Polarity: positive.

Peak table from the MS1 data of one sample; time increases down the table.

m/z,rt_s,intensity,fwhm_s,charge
272.933,189,8.2e3,26,-
962.857,189,7.4e3,2,-
696.439,189,7.3e3,2,-
962.713,189,6.8e3,3,-
726.329,189,6.1e3,3,-
424.887,189,8.5e3,2,3
260.185,189,2.0e4,1,-
229.139,189,1.2e4,4,-
217.107,189,7.8e3,3,-
450.505,189,6.7e3,2,-
558.980,189,5.6e3,2,-
239.088,190,2.1e4,3,1
255.942,190,1.2e4,11,-
600.003,190,9.6e3,2,3
918.854,190,7.1e3,3,-
558.638,190,6.1e3,2,-
541.253,190,5.7e3,2,-
394.197,190,1.0e4,2,-
919.133,190,9.7e3,3,-
918.986,190,9.1e3,3,-
876.916,190,8.9e3,2,2
584.949,190,7.7e3,3,3
520.771,190,6.2e3,2,-
383.167,190,5.9e3,2,-
521.022,190,5.7e3,3,-
610.525,190,8.5e3,2,-
416.730,190,8.1e3,3,2
272.936,190,7.2e3,2,-
762.889,190,7.1e3,2,-
904.849,190,7.1e3,2,-
904.407,190,7.0e3,3,1
204.105,190,6.8e3,2,-
573.733,190,5.8e3,2,2
904.690,190,9.2e3,3,-
904.838,190,7.4e3,3,-
919.272,190,7.2e3,3,-
904.983,190,5.9e3,3,-
904.556,191,8.9e3,3,-
619.284,191,8.6e3,2,2
600.317,191,7.6e3,2,3
638.261,191,8.4e3,3,-
569.610,191,7.2e3,3,-
521.807,191,7.2e3,2,2
484.240,191,6.3e3,2,-
229.142,191,1.1e4,2,-
477.307,191,6.2e3,2,2
685.322,191,5.6e3,2,2
582.321,192,1.5e4,2,3
581.323,192,1.2e4,2,2
720.843,192,1.2e4,2,2
564.786,192,1.1e4,1,-
564.539,192,8.0e3,2,2
82.014,192,6.2e3,89,-
608.628,192,3.5e4,2,3
912.433,192,2.8e4,2,2
457.909,192,2.5e4,2,3
621.609,192,1.3e4,2,-
686.362,192,1.1e4,2,2
466.207,192,1.0e4,2,-
466.460,192,9.1e3,2,-
691.041,192,8.4e3,2,-
615.949,192,6.0e3,1,3
690.698,192,6.0e3,2,-
503.788,192,3.0e4,2,-
503.536,192,2.6e4,2,2
626.857,192,1.1e4,1,-
671.044,192,1.0e4,3,3
504.291,192,6.7e3,3,-
627.372,193,7.4e3,2,-
682.860,193,6.1e3,2,-
735.396,193,5.8e3,3,-
576.324,194,2.4e4,2,-
791.166,194,8.6e3,2,2
576.074,194,2.0e4,2,2
791.426,194,1.5e4,2,2
441.837,194,1.2e4,2,3
633.141,194,9.3e3,2,-
576.824,194,7.9e3,2,-
768.089,194,7.8e3,3,-
561.307,194,6.8e3,1,-
768.414,194,6.4e3,3,-
662.763,194,6.0e3,2,2
689.896,194,2.1e4,2,2
633.540,194,1.2e4,2,-
620.653,194,9.7e3,2,3
450.684,194,8.0e3,2,2
643.782,194,7.1e3,2,-
862.406,194,6.1e3,2,1
300.790,194,6.1e3,2,-
671.841,195,2.2e4,2,2
645.599,195,1.2e4,2,-
645.345,195,9.4e3,2,2
272.933,195,7.5e3,6,-
580.312,195,1.1e4,2,2
610.599,195,7.0e3,3,-
641.323,196,4.5e4,2,2
563.809,196,1.5e4,2,2
440.532,196,1.1e4,2,-
422.560,196,9.7e3,2,3
652.812,196,8.9e3,2,-
644.328,196,8.7e3,2,2
601.219,196,1.5e4,2,1
203.063,196,1.1e4,4,-
660.799,196,8.4e3,2,-
733.392,196,7.7e3,3,-
567.289,196,7.6e3,2,2
683.357,196,7.5e3,2,-
719.380,196,6.5e3,3,-
761.849,196,5.8e3,2,2
516.789,196,5.6e3,2,2
718.028,196,4.5e4,2,3
548.513,196,1.3e4,2,-
548.262,196,1.2e4,2,2
730.678,196,1.1e4,2,3
666.345,196,1.1e4,2,-
761.598,196,7.0e3,2,-
733.069,196,6.3e3,2,-
725.357,196,6.0e3,1,3
553.782,197,2.6e4,3,2
553.531,197,2.3e4,2,2
737.703,197,9.1e3,4,3
737.695,197,9.6e3,3,3
641.812,197,1.8e4,2,2
255.945,197,1.1e4,3,-
440.858,197,8.5e3,2,3
677.328,198,3.0e4,2,2
464.539,198,1.0e4,2,3
732.133,198,6.2e3,2,2
732.391,198,1.0e4,3,-
177.951,198,5.7e3,8,-
406.654,198,3.9e4,2,2
741.710,198,2.9e4,2,3
774.349,198,1.2e4,2,-
425.627,198,1.0e4,2,-
566.019,198,8.7e3,2,2
512.762,198,8.4e3,2,-
736.882,198,7.6e3,2,2
512.513,198,7.6e3,2,2
645.660,198,7.4e3,2,-
754.361,198,7.4e3,2,3
643.257,198,6.5e3,2,-
812.299,198,6.4e3,2,-
398.666,198,6.0e3,2,2
683.020,198,5.9e3,2,-
586.239,198,5.8e3,2,-
487.748,198,5.7e3,2,-
557.313,199,1.8e4,3,2
557.642,199,6.1e3,2,3
575.988,199,1.3e4,2,3
752.140,199,7.7e3,3,2
569.808,199,7.1e3,2,-
556.982,199,6.5e3,2,-
666.855,199,6.3e3,3,-
667.348,199,6.0e3,3,-
743.394,199,1.9e4,2,3
781.744,199,1.1e4,2,3
952.530,200,1.5e4,4,-
185.114,200,1.2e4,3,-
591.643,200,1.1e4,2,3
620.015,200,1.1e4,2,3
752.404,200,1.1e4,3,2
939.851,200,1.0e4,4,-
781.420,200,8.8e3,3,1
940.187,200,7.6e3,4,-
769.346,200,2.1e4,2,-
714.650,200,2.0e4,2,-
779.793,200,1.5e4,2,-
952.857,200,8.3e3,4,-
566.823,200,6.3e3,2,-
712.153,200,6.0e3,5,-
779.972,200,5.9e3,3,-
906.105,200,5.7e3,3,-
701.668,200,5.7e3,2,3
689.354,200,2.8e4,2,3
779.617,200,2.0e4,4,-
846.171,200,1.6e4,3,-
650.980,200,1.1e4,3,-
952.410,200,9.7e3,3,3
939.963,200,8.1e3,4,-
611.973,200,8.0e3,1,-
939.738,200,7.2e3,4,3
526.754,200,7.2e3,2,-
526.502,200,6.4e3,2,2
769.248,201,2.5e4,3,-
602.622,201,6.5e3,2,3
236.995,201,5.6e3,2,-
240.146,201,2.1e4,3,-
678.851,201,1.3e4,2,-
370.507,201,1.2e4,2,3
555.253,201,7.0e3,2,2
509.252,201,1.1e4,2,-
339.836,201,9.3e3,2,3
509.747,201,5.7e3,2,-
687.979,202,9.1e3,2,-
639.356,202,8.7e3,3,-
594.550,202,2.3e4,3,2
594.298,202,1.8e4,3,2
792.062,202,8.7e3,2,3
688.651,202,5.9e3,1,-
692.818,202,2.5e4,2,2
